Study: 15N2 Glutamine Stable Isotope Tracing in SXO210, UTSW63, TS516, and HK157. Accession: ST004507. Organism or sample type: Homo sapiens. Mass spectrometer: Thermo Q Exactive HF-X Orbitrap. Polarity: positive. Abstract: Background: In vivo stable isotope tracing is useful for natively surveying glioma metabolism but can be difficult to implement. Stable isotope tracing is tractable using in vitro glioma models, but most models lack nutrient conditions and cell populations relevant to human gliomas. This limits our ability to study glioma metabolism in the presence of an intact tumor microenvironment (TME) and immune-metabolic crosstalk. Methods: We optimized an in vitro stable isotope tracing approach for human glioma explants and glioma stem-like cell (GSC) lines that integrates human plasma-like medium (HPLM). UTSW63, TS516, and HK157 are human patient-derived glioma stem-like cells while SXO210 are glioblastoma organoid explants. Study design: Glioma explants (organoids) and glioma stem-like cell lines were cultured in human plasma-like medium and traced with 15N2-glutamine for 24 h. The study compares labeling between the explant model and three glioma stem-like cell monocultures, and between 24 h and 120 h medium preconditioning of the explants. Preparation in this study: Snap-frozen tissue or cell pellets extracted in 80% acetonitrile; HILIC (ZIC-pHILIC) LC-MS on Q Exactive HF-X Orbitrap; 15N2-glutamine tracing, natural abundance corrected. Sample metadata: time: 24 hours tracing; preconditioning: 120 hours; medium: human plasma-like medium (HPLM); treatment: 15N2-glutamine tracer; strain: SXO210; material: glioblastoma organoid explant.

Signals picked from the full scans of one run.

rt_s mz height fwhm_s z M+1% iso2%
399 116.071 1.0e8 6 1 0 -
399 212.095 1.3e7 46 - - -
399 74.097 1.0e7 5 - - -
399 117.074 5.1e6 7 1 1 1
400 118.086 2.3e7 5 1 2 -
400 181.029 1.1e7 8 - - -
402 74.097 7.9e6 6 - - -
406 122.081 3.8e6 17 - - -
407 239.106 7.3e6 8 1 4 2
408 104.107 4.5e6 3 - - -
408 83.060 4.0e6 30 - - -
409 181.029 1.0e7 6 - - -
410 118.086 8.1e6 6 - - -
410 163.116 4.9e6 3 - - -
410 74.097 1.6e6 12 - - -
414 104.107 4.2e7 3 - - -
414 162.115 1.2e7 14 - - -
414 74.096 4.1e6 6 - - -
414 128.953 1.4e6 31 - - -
415 162.108 4.9e6 6 - - -
415 162.074 3.6e6 5 1 8 -
417 162.112 9.8e8 8 1 8 -
417 104.107 1.7e8 5 - - -
417 102.091 2.8e6 10 - - -
418 103.039 1.8e6 10 - - -
420 104.107 3.1e8 3 1 7 -
421 104.107 2.2e8 5 1 9 -
422 162.113 5.0e8 8 - - -
422 104.107 4.3e8 5 1 5 -
422 182.081 2.9e6 10 1 11 -
423 104.107 4.3e8 3 1 5 -
424 139.050 2.6e6 9 - - -
425 104.107 3.6e8 5 1 6 -
427 104.107 3.9e8 3 1 4 -
429 104.107 3.0e8 5 1 5 -
431 104.107 2.6e8 6 1 6 -
431 105.110 1.3e7 7 - - -
433 118.086 8.8e6 13 - - -
435 122.081 2.7e7 8 - - -
436 104.107 1.9e8 5 - - -
436 88.076 1.8e6 22 - - -
437 83.060 4.7e6 9 - - -
438 104.107 1.4e8 3 - - -
438 118.086 1.1e7 7 - - -
438 181.028 2.1e6 13 - - -
440 104.107 7.5e7 5 1 0 -
443 122.081 3.5e7 13 - - -
443 83.060 4.2e6 8 - - -
444 104.107 8.0e7 7 1 0 -
444 150.113 5.2e6 21 - - -
445 144.982 1.7e6 14 - - -
447 118.086 1.0e7 12 1 3 -
447 95.060 3.2e6 20 - - -
448 122.081 2.9e7 6 1 3 -
448 132.077 1.3e7 3 - - -
448 212.095 9.9e6 21 - - -
448 106.086 2.5e6 10 - - -
448 88.076 2.0e6 14 - - -
453 104.107 2.1e7 7 - - -
454 276.143 2.5e6 6 - - -
456 132.077 1.7e9 9 1 5 -
459 133.074 1.5e7 14 1 4 -
459 225.207 1.9e6 7 - - -
459 170.032 1.7e6 10 - - -
459 131.678 1.5e6 9 - - -
460 132.077 2.2e9 14 1 4 -
460 263.146 3.5e7 8 1 6 -
460 154.058 3.2e6 9 - - -
460 280.091 2.9e6 8 - - -
460 296.065 1.6e6 8 - - -
460 389.179 1.5e6 7 - - -
461 258.110 8.8e7 9 1 4 1
461 132.477 1.5e6 13 - - -
462 132.081 7.4e6 11 - - -
462 132.089 3.7e6 7 - - -
463 106.086 8.3e6 3 - - -
464 132.049 9.4e6 6 - - -
464 132.106 8.6e6 6 - - -
464 114.066 6.5e6 17 - - -
464 132.083 5.3e6 8 - - -
464 225.208 1.5e6 5 - - -
466 90.055 4.0e7 14 1 2 -
469 106.086 2.9e8 5 - - -
469 126.022 8.5e7 5 1 1 3
469 110.027 2.3e7 3 - - -
470 106.086 3.3e8 5 - - -
470 88.076 3.8e7 5 - - -
470 120.065 4.8e6 16 - - -
470 362.083 2.1e6 5 - - -
471 132.077 4.9e8 7 - - -
471 212.095 5.6e7 9 1 3 2
471 104.107 4.8e6 9 - - -
471 149.070 3.8e6 6 - - -
471 148.004 2.8e6 10 - - -
471 92.016 2.2e6 6 - - -
472 126.022 1.1e8 6 1 1 2
472 110.027 1.0e8 5 1 1 3
472 149.023 4.0e6 6 - - -
472 713.065 1.4e6 9 - - -
474 110.027 1.2e8 6 1 1 2
